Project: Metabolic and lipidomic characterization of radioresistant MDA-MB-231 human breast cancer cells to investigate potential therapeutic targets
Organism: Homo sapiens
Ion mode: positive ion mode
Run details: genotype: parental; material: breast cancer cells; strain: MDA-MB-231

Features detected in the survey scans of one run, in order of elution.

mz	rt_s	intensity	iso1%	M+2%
565.1	94	2.0e4	-	-
610.4	94	2.6e4	-	-
986.3	94	2.1e4	-	-
564.2	94	2.1e4	-	-
1045.1	94	1.7e4	-	-
817.1	94	3.3e4	-	-
1014.6	94	2.8e4	-	-
814.9	94	2.7e4	82	-
975.6	94	2.1e4	-	-
1039.2	94	1.7e4	-	-
791.5	94	1.6e4	-	-
795.5	94	2.3e4	-	-
832.9	94	2.2e4	-	-
1054.0	94	1.9e4	55	-
747.8	94	1.9e4	-	-
983.4	94	1.6e4	-	-
578.8	94	3.4e4	-	-
624.5	94	2.2e4	-	-
685.0	94	1.9e4	-	-
906.4	94	1.8e4	-	-
985.4	94	2.5e4	-	-
609.0	94	2.3e4	-	-
806.2	94	2.2e4	-	-
811.4	94	2.0e4	-	-
671.4	94	1.9e4	65	-
615.6	94	1.7e4	-	-
895.7	94	3.4e4	-	-
733.6	94	3.3e4	-	-
704.1	94	1.9e4	-	-
504.6	94	1.9e4	-	-
677.6	94	1.8e4	-	-
575.3	94	1.8e4	-	-
730.5	94	1.7e4	-	-
1035.0	95	2.4e4	-	-
793.2	95	2.3e4	-	-
744.5	95	2.1e4	-	-
1169.4	95	2.1e4	64	-
843.3	95	2.1e4	-	-
776.4	95	2.0e4	-	-
984.6	95	1.9e4	-	-
835.1	95	1.8e4	-	-
1156.4	95	1.6e4	-	-
750.5	95	1.6e4	66	-
805.0	95	2.7e4	-	-
704.6	95	2.6e4	-	-
718.9	95	1.8e4	-	-
777.3	95	1.6e4	-	-
671.1	95	1.6e4	-	-
808.5	95	2.8e4	71	-
896.5	95	2.7e4	42	-
721.4	95	2.7e4	43	-
577.6	95	2.4e4	-	-
986.6	95	1.9e4	-	-
1039.8	95	1.8e4	-	-
796.1	95	1.8e4	-	-
768.4	95	2.3e4	-	-
564.1	95	2.2e4	57	-
615.0	95	2.1e4	-	-
577.8	95	2.1e4	-	-
680.0	95	2.0e4	-	-
607.0	95	1.9e4	-	-
733.8	95	2.7e4	-	-
536.6	95	1.7e4	-	-
627.3	95	1.7e4	-	-
834.2	95	2.5e4	-	-
1033.9	95	2.0e4	-	-
780.5	95	1.7e4	-	-
817.0	95	3.0e4	-	-
1168.3	95	2.6e4	59	-
816.5	95	2.6e4	-	-
562.7	95	2.4e4	-	-
822.9	95	2.3e4	-	-
809.2	95	2.2e4	-	-
1034.6	95	2.0e4	83	-
704.2	95	1.9e4	-	-
1055.9	95	1.8e4	-	-
716.5	95	1.7e4	-	-
1041.1	95	1.6e4	100	-
610.4	96	2.8e4	-	-
831.8	96	2.2e4	-	-
797.8	96	2.0e4	-	-
687.4	96	1.8e4	-	-
628.1	96	1.6e4	-	-
1009.8	96	2.9e4	-	-
706.5	96	2.3e4	-	-
480.6	96	1.9e4	-	-
685.9	96	1.9e4	-	-
795.0	96	1.7e4	-	-
897.5	96	1.7e4	-	-
532.3	96	3.2e4	41	-
1070.3	96	1.6e4	-	-
705.4	96	1.6e4	-	-
733.5	96	3.5e4	-	-
1044.1	96	2.5e4	-	-
1038.2	96	1.9e4	-	-
834.3	96	1.8e4	-	-
624.9	96	1.8e4	-	-
613.1	96	1.7e4	-	-
576.7	96	2.8e4	-	-
1036.8	96	2.3e4	74	-
684.0	96	2.2e4	-	-
1032.0	96	2.0e4	-	-
795.3	96	1.9e4	-	-
580.3	96	1.8e4	-	-
600.8	96	1.8e4	-	-
828.5	96	1.7e4	-	-
1038.2	96	1.7e4	-	-
677.5	96	1.6e4	-	-
792.8	96	1.6e4	-	-
824.5	96	2.6e4	-	-
585.1	96	2.5e4	-	-
823.3	96	2.4e4	75	-
685.2	96	2.1e4	-	-
606.8	96	1.9e4	-	-
718.4	96	2.6e4	-	-
592.0	96	2.2e4	-	-
537.1	96	2.1e4	-	-
826.1	96	2.0e4	-	-
944.1	96	1.8e4	-	-
772.3	96	1.8e4	-	-
641.3	96	1.7e4	-	-
766.3	96	1.7e4	-	-
565.0	96	1.8e4	-	-
1033.0	96	1.7e4	-	-
744.2	96	1.7e4	-	-
782.6	97	2.7e4	-	-
734.2	97	2.4e4	-	-
832.3	97	2.3e4	-	-
783.2	97	2.0e4	-	-
680.0	97	2.0e4	-	-
1155.9	97	1.9e4	-	-
1009.0	97	2.9e4	-	-
820.7	97	2.6e4	43	-
594.0	97	2.6e4	-	-
768.5	97	2.3e4	-	-
794.6	97	2.0e4	-	-
1008.2	97	1.8e4	-	-
836.2	97	1.7e4	-	-
774.1	97	1.6e4	-	-
642.3	97	1.6e4	-	-
561.2	97	1.6e4	-	-
762.5	97	3.1e4	-	-
774.7	97	2.3e4	-	-
921.4	97	1.7e4	-	-
816.4	97	2.6e4	-	-
793.3	97	2.1e4	-	-
703.0	97	2.1e4	-	-
1082.8	97	1.8e4	-	-
772.5	97	1.7e4	-	-
810.6	97	2.5e4	77	-
809.5	97	1.9e4	-	-
719.5	97	1.8e4	-	-
607.6	97	1.7e4	-	-
894.7	97	3.2e4	-	-
762.8	97	2.3e4	-	-
1030.6	97	1.7e4	-	-
625.3	97	2.3e4	-	-
783.9	97	2.1e4	-	-
1035.6	97	1.9e4	-	-
1168.8	97	1.6e4	-	-
686.0	97	2.1e4	-	-
896.0	98	3.0e4	-	-
814.8	98	2.3e4	-	-
706.2	98	2.1e4	-	-
626.6	98	1.9e4	-	-
772.7	98	1.7e4	-	-
533.3	98	1.6e4	-	-
734.6	98	2.8e4	-	-
790.1	98	2.8e4	-	-
564.2	98	2.6e4	-	-
774.5	98	2.4e4	-	-
684.9	98	2.0e4	-	-
782.6	98	3.2e4	-	-
508.6	98	2.9e4	-	-
608.6	98	2.3e4	-	-
579.8	98	1.9e4	-	-
825.4	98	1.6e4	-	-
688.1	98	1.8e4	-	-
757.6	98	1.7e4	-	-
797.5	98	2.2e4	80	-
809.8	98	2.1e4	-	-
705.6	98	1.7e4	-	-
565.2	98	2.1e4	50	-
729.9	98	2.0e4	-	-
836.2	98	1.9e4	-	-
1057.6	98	1.6e4	-	-
532.2	98	2.8e4	-	-
795.7	98	2.3e4	-	-
822.6	98	2.2e4	-	-
687.3	98	2.2e4	-	-
812.5	98	1.9e4	-	-
1169.8	98	1.9e4	-	-
480.6	98	1.6e4	-	-
768.5	98	2.8e4	70	-
815.0	98	2.3e4	-	-
595.8	98	2.1e4	-	-
1035.5	98	2.1e4	-	-
792.5	98	2.1e4	-	-
608.1	98	1.9e4	-	-
1042.6	98	1.9e4	-	-
598.9	98	1.7e4	-	-
718.5	98	2.7e4	-	-
609.8	98	2.6e4	-	-
625.0	98	2.4e4	-	-
703.5	98	2.1e4	-	-
809.5	98	2.0e4	-	-
823.5	98	1.9e4	-	-
792.9	98	1.7e4	-	-
585.2	99	3.0e4	-	-
577.9	99	2.6e4	-	-
796.5	99	2.2e4	-	-
834.6	99	2.2e4	-	-
641.0	99	1.9e4	-	-
790.3	99	1.7e4	-	-
806.7	99	1.6e4	-	-
1014.8	99	2.4e4	-	-
1040.9	99	1.7e4	-	-
784.2	99	3.2e4	-	-
684.1	99	2.6e4	-	-
775.1	99	2.4e4	-	-
1039.3	99	2.1e4	-	-
841.0	99	1.7e4	-	-
772.6	99	2.1e4	-	-
809.0	99	2.1e4	-	-
562.5	99	1.7e4	-	-
926.5	99	1.6e4	-	-
820.3	99	3.3e4	-	-
794.6	99	2.2e4	-	-
1071.0	99	2.2e4	-	-
633.2	99	1.7e4	-	-
1009.6	99	2.8e4	-	-
706.6	99	2.7e4	-	-
626.9	99	2.4e4	-	-
834.0	99	2.3e4	-	-
721.6	99	1.8e4	-	-
807.5	99	1.6e4	-	-
1054.7	99	1.6e4	-	-
722.5	99	1.6e4	-	-
576.7	99	2.7e4	-	-
616.6	99	2.1e4	-	-
612.7	99	2.0e4	-	-
598.2	99	1.9e4	-	-
823.7	99	1.8e4	-	-
724.5	99	1.7e4	59	-
791.2	99	1.6e4	-	-
1069.6	99	1.6e4	-	-
832.5	99	2.5e4	-	-
783.6	99	2.4e4	-	-
595.5	100	2.7e4	-	-
833.1	100	2.4e4	-	-
596.0	100	2.2e4	-	-
1169.3	100	2.2e4	50	-
615.0	100	1.8e4	-	-
1014.3	100	2.9e4	-	-
593.0	100	2.4e4	-	-
763.6	100	2.2e4	-	-
834.5	100	1.9e4	77	-
686.9	100	1.8e4	-	-
827.7	100	1.8e4	-	-
817.0	100	3.3e4	-	-
562.7	100	2.4e4	-	-
508.7	100	2.3e4	-	-
610.3	100	2.3e4	-	-
824.7	100	2.1e4	-	-
748.7	100	1.7e4	-	-
817.1	100	3.0e4	-	-
585.1	100	2.8e4	53	-
799.4	100	2.4e4	-	-
796.7	100	2.1e4	-	-
564.4	100	2.1e4	-	-
754.6	100	2.0e4	-	-
625.2	100	1.9e4	-	-
504.6	100	1.7e4	-	-
1043.3	100	1.6e4	-	-
600.9	100	2.1e4	-	-
612.2	100	2.1e4	-	-
776.5	100	1.7e4	-	-
721.4	100	2.5e4	-	-
824.4	100	2.2e4	-	-
798.4	100	2.0e4	-	-
590.9	100	1.9e4	-	-
1038.7	100	1.8e4	80	-
535.3	100	1.7e4	-	-
762.1	100	3.2e4	-	-
821.2	100	2.3e4	-	-
1168.7	100	2.0e4	-	-
806.4	100	2.0e4	-	-
607.7	100	1.9e4	-	-
616.9	100	1.9e4	-	-
1086.0	100	1.7e4	77	-
1009.3	100	3.2e4	-	-
592.9	100	2.8e4	-	-
1008.6	100	2.3e4	-	-
757.7	100	2.0e4	-	-
844.0	100	1.8e4	-	-
944.1	101	1.9e4	82	-
832.0	101	1.9e4	-	-
537.1	101	1.7e4	-	-
985.4	101	2.7e4	59	-
595.5	101	2.4e4	-	-
718.2	101	2.0e4	-	-
595.7	101	1.9e4	-	-
772.4	101	1.9e4	-	-
770.5	101	1.8e4	-	-
591.1	101	1.7e4	-	-
734.6	101	3.1e4	-	-
1168.5	101	2.7e4	-	-
744.6	101	2.0e4	-	-
632.4	101	1.7e4	-	-
704.5	101	2.4e4	-	-
806.1	101	2.2e4	-	-
686.1	101	2.1e4	-	-
798.9	101	2.1e4	-	-
522.3	101	1.9e4	-	-
733.9	101	1.8e4	-	-
987.2	101	1.7e4	-	-
791.3	101	1.8e4	-	-
897.3	101	1.6e4	77	-
1044.6	101	1.6e4	-	-
610.6	101	3.1e4	-	-
759.2	101	2.9e4	-	-
810.9	101	2.4e4	-	-
789.9	101	2.2e4	-	-
774.8	101	2.2e4	-	-
575.7	101	2.1e4	-	-
577.2	101	1.9e4	-	-
687.9	101	1.7e4	-	-
608.0	101	1.7e4	-	-
1036.4	101	2.3e4	-	-
734.2	101	2.2e4	-	-
814.1	101	1.9e4	-	-
686.8	101	1.8e4	-	-
748.2	101	1.7e4	-	-
670.9	101	1.7e4	-	-
627.8	101	1.6e4	-	-
808.6	101	2.7e4	-	-
783.2	101	2.2e4	-	-
1060.2	101	2.0e4	-	-
735.7	101	1.8e4	-	-
730.4	101	1.7e4	-	-
825.9	101	1.6e4	-	-
769.6	102	1.8e4	-	-
704.5	102	2.2e4	-	-
812.5	102	2.1e4	-	-
905.3	102	1.7e4	-	-
1015.4	102	1.7e4	-	-
776.3	102	1.6e4	-	-
578.9	102	3.4e4	-	-
811.4	102	2.1e4	-	-
611.9	102	2.0e4	-	-
834.9	102	1.9e4	-	-
1034.2	102	1.8e4	-	-
609.0	102	2.8e4	-	-
817.8	102	2.6e4	-	-
703.5	102	2.4e4	-	-
537.1	102	2.2e4	-	-
586.3	102	1.8e4	-	-
816.5	102	2.9e4	-	-
796.9	102	2.2e4	-	-
834.3	102	1.8e4	-	-
766.5	102	1.7e4	-	-
611.1	102	3.1e4	-	-
831.7	102	2.5e4	-	-
532.5	102	2.4e4	-	-
811.4	102	2.3e4	-	-
703.5	102	2.2e4	-	-
735.5	102	3.1e4	-	-
824.8	102	2.2e4	-	-
578.2	102	2.7e4	-	-
564.0	102	2.7e4	-	-
799.9	102	2.7e4	-	-
776.8	102	1.9e4	-	-
920.5	102	1.8e4	-	-
813.5	102	1.8e4	-	-
600.5	102	1.8e4	-	-
780.5	102	1.7e4	-	-
795.9	103	2.0e4	-	-
895.7	103	2.8e4	-	-
748.5	103	2.6e4	53	-
508.6	103	2.5e4	-	-
1035.1	103	2.4e4	-	-
564.5	103	2.0e4	-	-
707.5	103	1.7e4	-	-
592.1	103	1.6e4	-	-
896.4	103	2.6e4	-	-
685.2	103	1.8e4	-	-
1037.7	103	1.8e4	-	-
686.1	103	1.9e4	-	-
804.8	103	2.8e4	-	-
718.6	103	2.6e4	-	-
1035.8	103	2.5e4	-	-
746.1	103	2.0e4	-	-
1071.7	103	2.0e4	79	-
671.3	103	1.8e4	-	-
794.5	103	2.4e4	-	-
986.5	103	2.1e4	53	-
707.7	103	1.9e4	-	-
809.0	103	1.6e4	-	-
532.2	103	3.2e4	-	-
1037.3	103	2.4e4	-	-
